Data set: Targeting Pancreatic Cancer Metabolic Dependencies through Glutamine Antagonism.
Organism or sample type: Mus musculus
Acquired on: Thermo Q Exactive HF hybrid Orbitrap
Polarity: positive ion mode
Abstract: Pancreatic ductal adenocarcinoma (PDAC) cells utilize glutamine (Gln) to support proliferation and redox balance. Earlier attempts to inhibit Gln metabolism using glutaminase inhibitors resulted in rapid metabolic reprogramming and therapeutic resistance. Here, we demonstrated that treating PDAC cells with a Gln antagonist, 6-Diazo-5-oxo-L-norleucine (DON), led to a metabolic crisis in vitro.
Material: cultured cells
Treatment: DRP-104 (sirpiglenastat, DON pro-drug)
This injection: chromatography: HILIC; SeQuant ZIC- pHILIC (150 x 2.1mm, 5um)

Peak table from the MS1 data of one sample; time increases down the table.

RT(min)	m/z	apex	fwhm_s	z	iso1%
11.16	211.983	5.2e4	29	-	-
11.16	233.063	4.5e4	11	-	-
11.18	420.331	4.5e4	37	-	-
11.18	313.175	4.3e4	21	-	-
11.20	121.895	4.6e4	8	-	-
11.20	93.059	4.2e4	7	-	-
11.22	88.076	8.7e4	33	-	-
11.22	70.066	3.8e4	24	-	-
11.24	230.095	7.1e4	11	-	-
11.24	257.149	4.6e4	42	-	-
11.24	91.052	4.4e4	6	-	-
11.24	131.082	4.1e4	9	-	-
11.24	84.064	4.0e4	8	-	-
11.26	212.038	1.6e5	9	-	-
11.26	385.002	4.4e4	14	-	-
11.26	171.138	3.8e4	12	-	-
11.28	72.081	1.6e5	25	-	-
11.28	244.079	4.4e4	8	-	-
11.30	88.076	1.2e5	5	-	-
11.30	213.040	7.3e4	7	-	-
11.30	295.033	5.3e4	9	-	-
11.30	133.061	5.3e4	12	-	-
11.30	391.100	4.9e4	9	-	-
11.30	286.150	4.9e4	12	-	-
11.30	383.114	4.6e4	7	-	-
11.30	193.133	4.1e4	14	-	-
11.33	112.051	2.5e5	46	-	-
11.33	467.136	1.3e5	11	-	-
11.33	226.079	8.1e4	13	-	-
11.33	193.095	7.1e4	8	-	-
11.33	327.007	6.0e4	57	-	-
11.33	139.050	5.8e4	32	-	-
11.33	188.038	5.1e4	12	-	-
11.33	281.029	4.7e4	12	-	-
11.33	156.042	4.1e4	10	-	-
11.35	406.131	1.7e5	11	1	20
11.35	212.040	1.5e5	11	-	-
11.35	212.152	1.4e5	11	-	-
11.35	189.123	1.1e5	11	-	-
11.35	351.067	7.5e4	12	-	-
